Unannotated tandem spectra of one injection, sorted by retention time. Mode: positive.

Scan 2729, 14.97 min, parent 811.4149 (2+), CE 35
strong (>30%): 737.106 680.181 736.478
medium (5-30%): 1165.584 788.361 680.971 1164.624 666.132 722.720 793.760 1222.571 1066.504 728.021 789.059 1166.623 1065.508 737.964 666.952

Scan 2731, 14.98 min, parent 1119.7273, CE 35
strong (>30%): 850.986 550.312 1008.356 1092.738
medium (5-30%): 962.597

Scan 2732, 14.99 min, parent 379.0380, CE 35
strong (>30%): 310.975
medium (5-30%): 309.992

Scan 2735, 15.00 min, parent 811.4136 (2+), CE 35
strong (>30%): 737.005 736.331 680.122
medium (5-30%): 788.078 1164.516 666.140 1165.550 723.087 680.957 1065.481 793.048 788.894 793.988 1066.492 1221.507 727.685 801.726 1222.637

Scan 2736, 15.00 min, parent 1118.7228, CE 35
strong (>30%): 501.559

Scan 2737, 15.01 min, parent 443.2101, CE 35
strong (>30%): 222.086 221.070
medium (5-30%): 384.003

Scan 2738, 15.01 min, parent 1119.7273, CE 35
strong (>30%): 617.979 853.846 1065.310 846.139 939.272

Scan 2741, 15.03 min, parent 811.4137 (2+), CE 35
strong (>30%): 736.971 680.476 736.282
medium (5-30%): 788.244 679.765 1164.491 1165.498 722.617 666.138 793.249 1065.471 789.069 1066.523 728.091 1222.575 794.201 1221.605 1166.573

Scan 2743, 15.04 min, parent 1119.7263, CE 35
strong (>30%): 1087.218 726.873
medium (5-30%): 810.457 1089.686

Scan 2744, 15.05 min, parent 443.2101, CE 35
strong (>30%): 222.150 221.166
medium (5-30%): 383.944

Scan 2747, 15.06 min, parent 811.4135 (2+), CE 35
strong (>30%): 737.001 680.442 736.296
medium (5-30%): 788.430 679.748 1165.631 722.741 1164.571 666.115 1222.570 793.546 728.272 1065.514 1066.344 737.952 1221.635 666.971 801.930

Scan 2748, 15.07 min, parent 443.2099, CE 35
strong (>30%): 222.078 221.059
medium (5-30%): 383.935

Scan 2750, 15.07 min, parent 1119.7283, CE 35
strong (>30%): 1088.776 947.459 1055.701

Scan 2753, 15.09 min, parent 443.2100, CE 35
strong (>30%): 222.123 221.138
medium (5-30%): 384.036

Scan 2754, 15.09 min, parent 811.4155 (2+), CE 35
strong (>30%): 736.642 680.158 737.530
medium (5-30%): 788.532 681.071 1165.565 1164.625 666.108 722.993 794.022 793.315 728.020 1222.574 1066.492 801.817 1065.482 787.826
weak (<5%): 1166.538

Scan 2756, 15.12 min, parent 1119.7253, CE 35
strong (>30%): 886.292 1092.747
medium (5-30%): 665.221

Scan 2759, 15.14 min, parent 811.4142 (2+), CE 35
strong (>30%): 736.407 737.052 680.497 679.817
medium (5-30%): 1164.533 788.542 666.143 722.677 787.831 1165.606 1065.476 793.156 1221.595 1066.451 794.029 802.060 994.407 1222.564

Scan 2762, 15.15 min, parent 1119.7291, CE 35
strong (>30%): 1076.606 1090.914 633.228 963.637

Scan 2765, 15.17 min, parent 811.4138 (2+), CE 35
strong (>30%): 736.980 736.260 680.521 679.787
medium (5-30%): 788.113 1164.548 666.108 1165.566 722.632 1065.470 794.031 1066.448 793.246 1221.637 1222.617 1166.562 789.051
weak (<5%): 723.439

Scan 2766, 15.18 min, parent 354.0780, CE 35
strong (>30%): 225.078
medium (5-30%): 207.939 279.052 177.131

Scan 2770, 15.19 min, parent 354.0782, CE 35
strong (>30%): 225.032
medium (5-30%): 279.009 208.056 177.167

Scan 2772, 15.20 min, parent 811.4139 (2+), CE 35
strong (>30%): 737.016 680.515 736.317
medium (5-30%): 679.829 788.273 1165.535 722.675 666.154 1164.563 793.528 727.856 1066.486 1065.494 788.993 1222.532
weak (<5%): 994.534 1221.575 1166.638

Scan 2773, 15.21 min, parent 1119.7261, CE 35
strong (>30%): 894.728 416.973 1059.739
medium (5-30%): 866.666 749.657

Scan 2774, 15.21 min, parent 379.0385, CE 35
strong (>30%): 310.944 309.935

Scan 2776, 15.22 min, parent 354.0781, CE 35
strong (>30%): 225.054
medium (5-30%): 207.898 279.129 177.135

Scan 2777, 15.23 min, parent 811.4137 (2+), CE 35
strong (>30%): 736.650 680.070
medium (5-30%): 737.518 680.970 722.660 1165.521 788.648 1164.558 666.164 787.948 794.050 1066.510 793.220 1065.591 1222.597
weak (<5%): 1221.600 666.960 723.505

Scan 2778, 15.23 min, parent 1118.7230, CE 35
strong (>30%): 988.119 956.310 472.278 930.583

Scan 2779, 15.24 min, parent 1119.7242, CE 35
strong (>30%): 843.728 1027.141
medium (5-30%): 699.106

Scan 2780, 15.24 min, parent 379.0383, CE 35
strong (>30%): 310.975 309.969

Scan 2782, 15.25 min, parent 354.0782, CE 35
strong (>30%): 225.004
medium (5-30%): 279.075 207.873 177.103

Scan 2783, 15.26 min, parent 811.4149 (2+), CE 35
strong (>30%): 736.639
medium (5-30%): 680.493 679.839 737.422 788.152 1164.497 666.127 722.710 1165.556 1065.427 1221.628 793.115 793.978 801.770 1066.459
weak (<5%): 1222.637

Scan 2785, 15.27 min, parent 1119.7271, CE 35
strong (>30%): 1083.158

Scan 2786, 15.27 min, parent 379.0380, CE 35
strong (>30%): 310.966 310.041

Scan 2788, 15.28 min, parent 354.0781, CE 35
strong (>30%): 225.040
medium (5-30%): 207.978 279.044 177.133

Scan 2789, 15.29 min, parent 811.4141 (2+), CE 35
strong (>30%): 737.014 736.362 680.520 679.760 788.153
medium (5-30%): 1164.473 1165.521 666.091 722.563 793.089 794.145 1065.510 1221.558 1222.551 789.165 801.782 1066.448 1166.517

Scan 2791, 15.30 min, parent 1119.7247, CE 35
strong (>30%): 1101.175 972.867
medium (5-30%): 767.249 948.142

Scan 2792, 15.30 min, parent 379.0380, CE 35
strong (>30%): 310.962 309.962

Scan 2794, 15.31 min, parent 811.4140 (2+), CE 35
strong (>30%): 736.695 680.125
medium (5-30%): 737.462 788.525 1165.576 681.036 1164.600 722.658 666.150 793.483 1222.565 1066.501 727.780 1065.463 1221.599 794.150
weak (<5%): 787.810 1166.679

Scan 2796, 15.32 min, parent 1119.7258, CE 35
strong (>30%): 609.059 1092.944

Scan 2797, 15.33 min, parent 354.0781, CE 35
strong (>30%): 225.002
medium (5-30%): 207.928 279.087 177.120

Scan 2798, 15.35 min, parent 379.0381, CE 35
strong (>30%): 310.990 309.985

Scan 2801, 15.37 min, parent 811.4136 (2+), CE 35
strong (>30%): 736.652 680.145
medium (5-30%): 737.487 788.188 722.739 1164.577 666.147 1165.564 789.063 680.975 1222.563 1221.650 1065.390 727.954 1066.530 793.808 1166.507 801.793

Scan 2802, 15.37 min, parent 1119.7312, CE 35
strong (>30%): 1087.559
medium (5-30%): 1101.088 988.070 1092.425

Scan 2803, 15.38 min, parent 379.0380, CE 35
strong (>30%): 310.958 310.006

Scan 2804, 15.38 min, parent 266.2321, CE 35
strong (>30%): 238.024 201.972
medium (5-30%): 250.945 248.221 166.122 249.897 249.122 166.971 203.085 135.915 222.938
weak (<5%): 256.765 225.067

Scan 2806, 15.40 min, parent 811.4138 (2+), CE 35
strong (>30%): 736.633 680.062
medium (5-30%): 737.465 788.154 1164.580 1165.580 722.701 666.088 681.012 801.910 1221.557 1222.593 1065.558 1066.556 788.980 793.233
weak (<5%): 793.859

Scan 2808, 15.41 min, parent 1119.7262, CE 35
strong (>30%): 877.654 838.027

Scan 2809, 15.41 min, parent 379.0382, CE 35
strong (>30%): 310.961 309.964

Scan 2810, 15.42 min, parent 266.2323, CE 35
strong (>30%): 237.931 202.171
medium (5-30%): 251.049 166.165 249.206 174.027 223.080 167.014 203.175
weak (<5%): 119.096 248.100 239.011

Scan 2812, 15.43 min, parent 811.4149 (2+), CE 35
strong (>30%): 736.744 680.206 737.537
medium (5-30%): 788.259 1165.579 680.998 722.783 666.494 788.869 1221.622 1222.647 1164.560 793.513 1066.464 794.140 1166.622
weak (<5%): 728.423 1065.473

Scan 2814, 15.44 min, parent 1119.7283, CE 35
strong (>30%): 956.979 452.926
medium (5-30%): 1008.701

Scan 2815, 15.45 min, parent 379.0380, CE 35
strong (>30%): 310.916
medium (5-30%): 309.927

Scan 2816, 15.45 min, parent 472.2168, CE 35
strong (>30%): 251.084

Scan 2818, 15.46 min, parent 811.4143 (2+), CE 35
strong (>30%): 736.582 680.165
medium (5-30%): 737.477 788.164 1164.546 1165.517 793.404 723.182 665.880 681.069 666.524 722.470 788.963 1066.615 1065.428 1221.497 1222.595
weak (<5%): 802.212

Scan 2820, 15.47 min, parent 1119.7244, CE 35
strong (>30%): 810.532 1102.045 668.329 1101.232 649.765

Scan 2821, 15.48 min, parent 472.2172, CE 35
strong (>30%): 251.115

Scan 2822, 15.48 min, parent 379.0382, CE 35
strong (>30%): 310.967 309.989

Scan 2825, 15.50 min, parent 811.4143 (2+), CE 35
strong (>30%): 736.688 680.160
medium (5-30%): 737.516 788.301 1165.486 666.193 1164.529 680.973 723.009 794.038 728.056 1066.545 1222.526
weak (<5%): 793.238 1065.556 801.896 789.185 1221.562

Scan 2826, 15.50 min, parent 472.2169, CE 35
strong (>30%): 251.144

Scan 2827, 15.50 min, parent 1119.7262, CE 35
strong (>30%): 1087.381 1052.832 921.496 958.022 705.208 667.882 509.108
medium (5-30%): 987.565

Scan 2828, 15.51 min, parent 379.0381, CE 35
strong (>30%): 310.957 310.080

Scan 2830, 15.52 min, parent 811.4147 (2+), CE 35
strong (>30%): 736.720 680.195
medium (5-30%): 737.529 788.544 722.847 793.577 1165.588 666.516 680.951 1164.609 1066.493 802.075 1222.581 1166.533
weak (<5%): 1065.412 1221.583 723.561

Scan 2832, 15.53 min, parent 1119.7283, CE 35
strong (>30%): 1091.794

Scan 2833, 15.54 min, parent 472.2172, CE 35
strong (>30%): 251.050

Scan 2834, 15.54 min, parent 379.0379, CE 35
strong (>30%): 310.993 309.990

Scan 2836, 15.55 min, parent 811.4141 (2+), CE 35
strong (>30%): 736.579
medium (5-30%): 680.450 679.808 788.145 737.488 1164.466 1165.539 793.622 666.468 1221.640 665.767 1065.470 722.307 722.982
weak (<5%): 789.033 1222.592 801.711 1066.479

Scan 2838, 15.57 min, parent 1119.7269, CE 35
strong (>30%): 730.307 920.474 1075.989

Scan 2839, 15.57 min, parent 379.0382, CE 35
strong (>30%): 310.960 309.987

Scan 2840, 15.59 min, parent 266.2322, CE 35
strong (>30%): 237.980 202.115
medium (5-30%): 251.098 166.121 248.197 249.184 166.987 220.001 250.024 222.092 173.999 239.062

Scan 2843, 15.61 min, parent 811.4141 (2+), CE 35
strong (>30%): 736.874 680.197
medium (5-30%): 788.405 1165.570 722.939 681.060 793.614 666.643 728.189 1066.460 1164.556 737.996 1222.555

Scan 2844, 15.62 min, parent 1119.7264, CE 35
strong (>30%): 1078.284 754.392 855.267
medium (5-30%): 519.090 395.149

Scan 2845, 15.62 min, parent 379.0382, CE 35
strong (>30%): 310.962
medium (5-30%): 309.990

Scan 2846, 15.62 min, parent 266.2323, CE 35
strong (>30%): 237.905 202.080
medium (5-30%): 250.945 166.049 174.166 248.182 249.021 238.998 250.045 167.083 203.032 234.014
weak (<5%): 225.065 192.102

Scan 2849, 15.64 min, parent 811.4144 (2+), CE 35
strong (>30%): 736.986 680.179
medium (5-30%): 736.285 1165.572 788.267 722.724 680.961 666.494 1164.537 1222.651 789.132 793.142 1066.515 1065.479 793.818 723.480
weak (<5%): 737.911 1166.657

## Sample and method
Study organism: Brassica oleracea var. capitata
Acquired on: LTQ-FT (Thermo Fisher Scientific)
This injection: tissue: leaf; organism: Brassica oleracea var. capitata; cultivar: Kanroku
Title: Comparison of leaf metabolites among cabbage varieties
